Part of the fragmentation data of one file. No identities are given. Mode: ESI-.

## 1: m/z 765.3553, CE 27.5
>40% | 307.1915, 289.1809, 59.0126, 71.0126, 397.1354, 209.1178, 61.9870, 415.1463
10-40% | 101.0233, 89.0233

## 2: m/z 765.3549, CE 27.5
>40% | 88.9868
10-40% | 60.9918, 89.0232
<10% | 88.0028, 87.0076

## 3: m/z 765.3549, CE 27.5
>40% | 88.9868
10-40% | 89.0232, 60.9918
<10% | 88.0029, 87.0076

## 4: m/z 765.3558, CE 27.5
>40% | 721.3660, 289.1815, 59.0126, 71.0126, 85.0284, 397.1338
10-40% | 75.0076, 101.0233, 113.0232, 89.0233

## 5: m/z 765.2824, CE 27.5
>40% | 721.2929
10-40% | 71.0125, 85.0283, 113.0234, 59.0125, 75.0075, 631.2618, 722.2978, 173.0445, 99.0077

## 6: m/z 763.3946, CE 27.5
>40% | 763.3941, 80.9639
10-40% | 225.0070, 94.9797, 164.9853, 79.9560
<10% | 152.9855, 71.0126, 148.9903, 122.9744

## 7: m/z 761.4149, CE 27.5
>40% | 761.4128
10-40% | 80.9640, 94.9797, 225.0076, 164.9850, 580.8433, 171.8987, 402.9172
<10% | 120.9424

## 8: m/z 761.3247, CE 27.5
>40% | 743.3141, 71.0126, 59.0125, 761.3260, 85.0283
10-40% | 75.0074, 89.0231, 113.0234, 111.0440, 643.2977

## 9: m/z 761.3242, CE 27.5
>40% | 643.2975, 761.3229, 71.0126, 59.0125, 89.0232
10-40% | 85.0283, 119.0855, 625.2867, 61.9870, 209.1175

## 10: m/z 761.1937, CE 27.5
>40% | 191.0555
10-40% | 717.2050, 93.0333, 211.0758, 173.0449, 59.0126, 657.1818, 85.0282, 233.0665
<10% | 327.0888

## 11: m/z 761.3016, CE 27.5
>40% | 359.1503, 339.1237
10-40% | 327.1236, 599.2501, 59.0126, 190.0630, 205.0867, 175.0393, 193.0500, 208.0735

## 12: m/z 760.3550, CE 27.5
>40% | 92.0494, 136.0395
10-40% | 760.3545, 623.3073
<10% | 71.0125, 329.1617, 311.1502, 171.1017, 121.1014, 116.0497

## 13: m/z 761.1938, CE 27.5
>40% | 191.0556, 233.0666, 173.0448, 59.0125
10-40% | 337.0932, 93.0334, 379.1038, 319.0817
<10% | 119.0492, 145.0285

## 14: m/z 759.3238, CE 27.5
>40% | 741.3147
10-40% | 759.3277, 321.1615, 365.1501, 285.0402, 59.0125, 284.0324, 699.3015, 277.0991, 577.2435

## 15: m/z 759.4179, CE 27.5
>40% | 171.1018
10-40% | 309.2073, 291.1969
<10% | 253.0929, 59.0126, 235.0815, 172.1050, 197.1178, 310.2109, 71.0125

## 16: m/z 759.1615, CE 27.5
>40% | 116.9276
<10% | 99.9247, 117.0184, 73.0282, 117.9277

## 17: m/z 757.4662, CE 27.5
>40% | 521.2524, 293.2126, 152.9950, 757.4670
10-40% | 78.9578, 253.2174, 195.1380, 522.2543
<10% | 223.1341, 171.0055

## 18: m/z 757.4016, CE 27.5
>40% | 171.1019
10-40% | 289.1810, 307.1916, 59.0126
<10% | 253.0929, 209.1182, 71.0126, 172.1053, 245.1905, 211.1339

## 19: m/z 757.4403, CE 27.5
>40% | 209.1179, 229.1443, 293.2123, 309.2073
10-40% | 253.0928, 210.1214, 59.0126, 211.1360, 201.1126, 291.1963

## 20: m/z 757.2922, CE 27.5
>40% | 371.0984, 121.0285, 249.0614
10-40% | 75.0074, 71.0126, 113.0233, 59.0125, 85.0283
<10% | 372.1019, 99.0076

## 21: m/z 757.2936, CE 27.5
>40% | 757.2906
10-40% | 75.0074, 71.0125, 85.0282, 59.0125, 113.0234, 99.0075
<10% | 87.0076, 72.9918, 73.0282

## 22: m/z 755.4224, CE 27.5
>40% | 209.1178, 309.2072
10-40% | 291.1969, 227.1284, 253.0925, 755.4223
<10% | 299.0194, 59.0125, 210.1213, 171.1024

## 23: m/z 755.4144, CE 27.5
>40% | 78.9578, 199.1332, 181.2351, 277.2156, 61.9873

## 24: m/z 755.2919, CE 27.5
>40% | 209.1180, 300.0277, 271.0249, 755.2922, 309.2072, 301.0351
10-40% | 255.0300, 227.1285, 243.0299, 291.1969

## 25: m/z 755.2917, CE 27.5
>40% | 755.2915, 209.1177, 593.2387
10-40% | 313.0353, 309.2072, 61.9870, 381.0985, 121.0285, 59.0125, 211.1340

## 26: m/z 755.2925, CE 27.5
>40% | 300.0277, 271.0250, 755.2930, 209.1179, 301.0351
10-40% | 309.2074, 255.0298, 227.1287, 243.0298, 291.1972

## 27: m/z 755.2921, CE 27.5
>40% | 300.0277, 271.0250, 755.2922, 209.1179
10-40% | 301.0351, 255.0298, 309.2073, 227.1286, 243.0299, 299.0197

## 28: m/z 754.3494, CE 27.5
>40% | 61.9870
<10% | 209.1176

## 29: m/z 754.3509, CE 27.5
>40% | 61.9871

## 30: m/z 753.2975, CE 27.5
>40% | 191.0555
10-40% | 367.1034, 93.0334
<10% | 173.0446, 480.0683, 134.0361, 85.0282, 193.0495, 87.0076, 314.9963

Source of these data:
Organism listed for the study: Albizia julibrissin
Mass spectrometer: Q Exactive
Title: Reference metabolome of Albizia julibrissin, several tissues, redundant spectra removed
